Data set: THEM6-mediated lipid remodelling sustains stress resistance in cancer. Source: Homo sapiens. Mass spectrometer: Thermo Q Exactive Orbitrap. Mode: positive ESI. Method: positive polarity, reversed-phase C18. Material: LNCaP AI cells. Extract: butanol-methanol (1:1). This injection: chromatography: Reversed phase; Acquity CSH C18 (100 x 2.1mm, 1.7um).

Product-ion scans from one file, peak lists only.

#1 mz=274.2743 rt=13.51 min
274.2743 (100); 171.5314 (1); 136.9146 (1); 106.0866 (1)

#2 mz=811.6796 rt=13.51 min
811.6803 (100); 498.2631 (13); 403.8466 (13); 783.7092 (12)
591.8028 (11)

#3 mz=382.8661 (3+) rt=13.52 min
284.8891 (100); 164.9302 (69); 266.8784 (41); 262.9072 (17)
142.9482 (8); 244.8965 (6); 364.8550 (6); 346.8450 (4)
382.8649 (3)

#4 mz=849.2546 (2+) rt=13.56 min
355.0697 (100); 237.0794 (67); 359.0287 (40); 299.0626 (36)
356.0716 (33); 285.0102 (24); 429.0893 (21); 371.1021 (10)
300.0615 (10); 430.0920 (10); 225.0425 (10); 223.0637 (10)
880.5654 (9); 1418.4594 (8)

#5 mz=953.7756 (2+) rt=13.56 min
355.0702 (100); 359.0283 (38); 356.0706 (32); 299.0617 (30)
285.0092 (25); 429.0874 (23); 371.1024 (20); 357.0692 (19)
360.0299 (15); 223.0639 (13); 300.0622 (12); 341.0175 (11)
430.0925 (11); 281.0518 (6)

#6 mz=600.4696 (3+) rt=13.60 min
404.8476 (100); 415.2553 (43); 386.8375 (29); 133.0858 (20)
284.8889 (9); 600.4727 (9); 177.1121 (5); 306.8705 (4)
1239.4235 (3); 371.2310 (3); 453.2157 (3); 382.8663 (2)
240.6483 (2)

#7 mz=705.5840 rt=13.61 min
705.5834 (100); 351.2545 (4); 331.4066 (3); 656.7182 (3)
74.0405 (3); 59.0495 (3)

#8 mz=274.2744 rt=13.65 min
274.2740 (100); 256.2625 (2); 106.0859 (1)

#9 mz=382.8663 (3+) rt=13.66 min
284.8890 (100); 164.9302 (64); 266.8784 (42); 262.9071 (18)
142.9482 (9); 244.8965 (6); 364.8546 (6); 346.8438 (4)
382.8643 (3)

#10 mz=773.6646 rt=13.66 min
773.6650 (100); 155.6700 (8); 59.4248 (8); 301.2728 (8)
126.7029 (7); 56.0991 (7); 81.1284 (7); 67.3905 (6)
56.0180 (6)

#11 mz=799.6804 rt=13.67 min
799.6760 (100); 625.6622 (9); 589.2721 (8); 60.5092 (7)
65.6366 (7); 70.6743 (7); 81.4942 (7); 60.1980 (6)
64.1498 (6); 62.1698 (6)

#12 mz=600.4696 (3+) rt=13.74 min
404.8484 (100); 415.2537 (45); 386.8374 (42); 133.0857 (25)
177.1122 (12); 600.4656 (6); 284.8890 (6); 164.9304 (4)
908.1726 (3); 604.2880 (3); 608.3091 (3); 368.8279 (3)
374.5979 (3); 230.9176 (2)

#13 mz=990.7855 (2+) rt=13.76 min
355.0700 (100); 359.0286 (46); 299.0621 (45); 356.0705 (37)
285.0100 (35); 429.0881 (23); 371.1023 (18); 360.0303 (18)
357.0692 (16); 223.0632 (13); 300.0640 (11); 225.0429 (11)
341.0200 (10); 430.0892 (10)

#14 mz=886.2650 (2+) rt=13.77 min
355.0708 (100); 237.0796 (84); 299.0612 (49); 356.0704 (43)
359.0302 (29); 285.0106 (28); 672.6889 (27); 223.0638 (22)
429.0915 (20); 225.0431 (18); 360.0273 (18); 371.1024 (18)
238.0792 (10); 281.0513 (8)

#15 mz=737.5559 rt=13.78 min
737.5530 (100); 278.0095 (5); 142.1295 (4); 456.0264 (4)
443.2778 (4)

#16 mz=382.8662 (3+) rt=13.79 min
284.8890 (100); 164.9302 (70); 266.8785 (43); 262.9070 (18)
142.9485 (9); 244.8966 (6); 364.8556 (6); 346.8447 (3)
382.8659 (3)

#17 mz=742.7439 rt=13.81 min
528.7776 (100); 546.7914 (51); 510.7688 (33); 79.0912 (5)

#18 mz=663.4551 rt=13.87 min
495.2682 (100); 551.3300 (92); 607.3888 (40); 439.2033 (14)
663.4598 (5); 551.2449 (5); 563.4770 (4); 621.9808 (4)
544.6520 (4); 236.7497 (4); 262.8914 (4); 205.0979 (4)
128.8669 (4); 287.2970 (4)

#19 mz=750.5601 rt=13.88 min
88.1123 (100); 67.9573 (2); 216.8914 (2); 303.9496 (2)
336.9100 (2); 114.1271 (2)

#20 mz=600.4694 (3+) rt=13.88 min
404.8479 (100); 415.2553 (29); 386.8372 (26); 133.0861 (16)
284.8894 (9); 177.1123 (9); 600.4707 (8); 1715.3867 (3)
1413.9615 (3); 571.2382 (3); 544.8021 (2); 752.3726 (2)
327.2021 (2); 164.9309 (2)

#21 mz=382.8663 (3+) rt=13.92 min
284.8892 (100); 164.9303 (68); 266.8787 (43); 262.9071 (19)
142.9483 (9); 244.8967 (7); 364.8557 (4); 346.8454 (3)
382.8675 (2)

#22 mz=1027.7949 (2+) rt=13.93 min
355.0700 (100); 299.0623 (42); 359.0284 (42); 356.0704 (37)
285.0094 (33); 357.0684 (24); 360.0289 (23); 429.0898 (20)
371.1023 (18); 430.0915 (16); 225.0433 (14); 300.0637 (13)
223.0639 (12); 341.0187 (11)

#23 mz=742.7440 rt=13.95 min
528.7769 (100); 546.7859 (57); 510.7687 (57); 426.8279 (9)
111.8766 (8)

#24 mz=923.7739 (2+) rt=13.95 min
355.0708 (100); 237.0796 (96); 299.0619 (75); 356.0700 (51)
359.0282 (42); 285.0108 (28); 429.0919 (28); 223.0640 (24)
357.0685 (22); 371.1038 (20); 238.0808 (13); 360.0296 (11)
341.0190 (11); 430.0891 (11)

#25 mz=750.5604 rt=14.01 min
88.1122 (100); 586.7979 (2)

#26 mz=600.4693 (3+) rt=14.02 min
404.8483 (100); 415.2541 (38); 386.8372 (31); 133.0863 (18)
177.1124 (13); 600.4667 (8); 284.8879 (7); 502.8290 (4)
1699.7643 (3); 729.3086 (3); 221.1381 (3); 559.5517 (2)
266.8790 (2); 164.9301 (2)

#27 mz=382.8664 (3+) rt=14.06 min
284.8892 (100); 164.9302 (65); 266.8786 (44); 262.9070 (18)
142.9484 (10); 244.8966 (6); 364.8561 (6); 346.8459 (3)
382.8662 (3)

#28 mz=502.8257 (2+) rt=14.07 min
386.8375 (100); 404.8480 (74); 284.8891 (63); 368.8266 (23)
164.9301 (22); 266.8783 (18); 306.8703 (11); 88.1122 (6)
262.9057 (3); 288.8601 (3); 382.8670 (2); 364.8571 (2)
281.0487 (2)

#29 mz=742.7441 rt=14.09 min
528.7789 (100); 546.7921 (76); 510.7676 (52); 426.8300 (11)
448.8163 (10); 710.3434 (9); 495.5766 (9); 108.9788 (9)
141.9986 (9); 495.6510 (8); 545.6229 (8); 558.7285 (8)
142.9477 (8); 59.0495 (7)

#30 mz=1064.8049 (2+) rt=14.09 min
355.0709 (100); 359.0284 (42); 299.0626 (40); 356.0710 (35)
285.0095 (34); 429.0873 (22); 357.0685 (19); 371.1013 (14)
225.0431 (14); 341.0188 (14); 360.0291 (13); 300.0632 (13)
281.0507 (11); 361.0257 (7)

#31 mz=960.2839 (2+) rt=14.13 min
355.0707 (100); 237.0796 (83); 359.0294 (45); 299.0619 (42)
356.0706 (35); 285.0103 (29); 429.0873 (28); 371.1011 (24)
223.0644 (16); 666.7512 (13); 238.0802 (13); 430.0908 (12)
360.0291 (12); 225.0431 (12)

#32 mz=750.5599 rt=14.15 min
88.1122 (100); 732.7624 (12); 518.1376 (2)

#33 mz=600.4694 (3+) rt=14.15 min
404.8483 (100); 386.8364 (31); 415.2534 (29); 133.0859 (19)
177.1121 (11); 600.4696 (10); 284.8900 (9); 164.9305 (3)
1440.7625 (3); 1325.8340 (3); 626.7223 (2); 650.4152 (2)
527.4316 (2); 376.8734 (2)

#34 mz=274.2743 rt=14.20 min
274.2743 (100); 208.1566 (1)

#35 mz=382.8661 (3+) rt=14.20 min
284.8890 (100); 164.9302 (65); 266.8784 (43); 262.9071 (18)
142.9484 (9); 364.8549 (6); 244.8971 (5); 346.8436 (5)
382.8645 (2)

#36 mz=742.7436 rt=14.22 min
528.7798 (100); 546.7869 (72); 510.7660 (34); 142.9477 (7)
547.2175 (7); 492.7558 (7); 377.2457 (6); 240.0495 (6)
59.0495 (6); 285.3297 (6); 118.9716 (5); 61.0894 (5)
93.0230 (5); 82.9498 (5)

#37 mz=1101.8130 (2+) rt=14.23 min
355.0699 (100); 359.0292 (50); 299.0623 (45); 285.0094 (32)
356.0708 (30); 429.0917 (21); 357.0692 (18); 360.0303 (17)
225.0426 (15); 341.0176 (14); 371.1012 (13); 300.0634 (7)
808.6864 (6); 430.0899 (5)

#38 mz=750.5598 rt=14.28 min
88.1122 (100); 167.7825 (2)

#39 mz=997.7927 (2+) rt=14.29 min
355.0702 (100); 237.0797 (73); 359.0281 (43); 299.0626 (42)
356.0713 (33); 429.0902 (29); 285.0092 (29); 357.0694 (18)
223.0638 (15); 300.0626 (9); 225.0434 (9); 281.0534 (8)
371.1036 (8); 238.0801 (8)

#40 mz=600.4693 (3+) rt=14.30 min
404.8482 (100); 415.2549 (35); 386.8371 (31); 133.0862 (17)
177.1127 (13); 284.8904 (5); 1316.1984 (3); 164.9303 (3)
502.8288 (3); 600.4733 (3); 382.8653 (3); 368.8264 (2)
540.0854 (2); 514.0664 (2)

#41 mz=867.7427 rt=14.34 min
867.7381 (100); 545.0309 (9); 258.1260 (7); 246.7264 (6)
131.0318 (6); 244.0854 (6); 250.9007 (6); 88.9820 (6)
85.9271 (6); 79.9128 (6); 118.9109 (6)

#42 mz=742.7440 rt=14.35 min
528.7800 (100); 546.7870 (50); 510.7681 (32); 426.8305 (19)
578.0225 (7); 731.2222 (6); 506.7930 (6); 500.4963 (6)
408.8135 (6); 512.5320 (6); 84.9013 (5); 143.9451 (5)

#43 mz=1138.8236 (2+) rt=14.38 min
355.0702 (100); 359.0287 (49); 285.0097 (34); 356.0708 (34)
299.0618 (33); 429.0896 (25); 360.0295 (17); 357.0670 (16)
371.1016 (14); 281.0498 (11); 341.0197 (10); 300.0624 (8)
361.0260 (8); 430.0914 (8)

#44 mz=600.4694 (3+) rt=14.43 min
404.8479 (100); 415.2543 (36); 386.8380 (31); 133.0861 (19)
177.1119 (12); 600.4691 (10); 284.8886 (8); 783.7505 (3)
594.0795 (3); 545.3222 (3); 415.5794 (3); 583.5395 (3)
728.3614 (2); 674.7683 (2)

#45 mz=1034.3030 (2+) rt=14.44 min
355.0703 (100); 237.0795 (76); 299.0621 (54); 359.0285 (53)
356.0707 (35); 285.0089 (27); 429.0870 (22); 371.1005 (20)
360.0311 (16); 225.0430 (14); 223.0636 (14); 300.0628 (13)
238.0807 (12); 239.0949 (12)

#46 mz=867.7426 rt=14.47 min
867.7434 (100); 106.0366 (9); 524.7203 (9); 266.1638 (9)
101.1296 (8); 95.9429 (7); 90.0841 (7); 71.0180 (7)

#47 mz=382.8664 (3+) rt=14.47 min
284.8893 (100); 164.9303 (71); 266.8787 (38); 262.9069 (18)
142.9482 (8); 244.8970 (6); 364.8550 (5); 346.8443 (4)
382.8661 (2)

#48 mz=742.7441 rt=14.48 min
528.7775 (100); 546.7886 (63); 510.7701 (44); 426.8270 (10)
492.7594 (6); 285.7159 (6); 130.8958 (6); 421.8964 (6)
59.0495 (5); 405.1136 (5); 103.0470 (5)

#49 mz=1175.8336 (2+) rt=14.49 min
355.0700 (100); 359.0285 (56); 299.0614 (39); 356.0710 (36)
285.0102 (35); 429.0892 (25); 341.0175 (17); 360.0304 (17)
371.0999 (15); 357.0689 (14); 225.0431 (11); 223.0641 (9)
281.0514 (9); 300.0634 (8)

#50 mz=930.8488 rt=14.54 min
91.3747 (100); 237.0798 (91); 267.2526 (22); 163.3456 (19)
195.6725 (17); 154.4874 (17); 268.6189 (16); 74.6979 (14)

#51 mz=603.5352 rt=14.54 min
603.5349 (100); 406.8121 (16); 95.0858 (15); 265.2531 (15)
109.1012 (14); 83.0858 (12); 81.0700 (11); 97.1015 (10)
135.1172 (9); 121.1016 (9); 247.2422 (9); 452.2351 (7)
477.2504 (7); 69.0700 (7)

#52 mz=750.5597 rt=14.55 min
88.1122 (100); 698.4276 (2); 672.2933 (2); 210.7639 (2)
256.0133 (2); 233.1604 (2); 85.1135 (2); 389.0237 (2)
459.8452 (2)

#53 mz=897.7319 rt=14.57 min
897.7264 (100); 136.0486 (94); 367.3238 (83); 135.1167 (71)

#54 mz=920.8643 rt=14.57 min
88.1121 (100); 624.5275 (7); 156.6163 (6); 88.8577 (6)

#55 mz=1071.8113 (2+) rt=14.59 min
355.0698 (100); 237.0794 (92); 359.0282 (52); 299.0617 (44)
356.0702 (40); 429.0900 (34); 285.0086 (34); 371.1026 (20)
238.0811 (20); 357.0688 (19); 223.0640 (16); 360.0286 (10)
286.0108 (9); 341.0174 (9)

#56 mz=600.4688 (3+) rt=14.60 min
404.8479 (100); 415.2541 (44); 386.8368 (32); 133.0862 (20)
600.4687 (11); 284.8892 (10); 177.1123 (9); 1632.3872 (4)
1069.0070 (3); 1207.1147 (3); 792.8605 (3); 368.8304 (2)
164.9296 (2); 283.1754 (2)

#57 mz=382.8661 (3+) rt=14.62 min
284.8892 (100); 164.9302 (64); 266.8786 (44); 262.9070 (18)
142.9483 (10); 244.8968 (6); 364.8566 (6); 346.8458 (4)
382.8660 (3)

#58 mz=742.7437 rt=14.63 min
528.7791 (100); 546.7892 (80); 510.7720 (52); 408.8214 (27)
426.8305 (13); 588.4505 (8); 253.8419 (8); 441.3356 (7)
353.8057 (7); 303.9781 (7); 142.9486 (7); 402.7735 (6)
59.0495 (6); 61.0138 (6)

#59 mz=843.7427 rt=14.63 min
843.7397 (100); 587.4968 (9); 59.0494 (9); 84.8681 (8)

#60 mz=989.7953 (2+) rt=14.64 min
355.0702 (100); 299.0631 (42); 359.0284 (41); 285.0105 (36)
356.0714 (35); 429.0922 (29); 225.0432 (25); 371.1017 (13)
281.0518 (10); 357.0684 (10); 223.0633 (9); 360.0311 (9)
1934.8212 (9); 300.0624 (8)
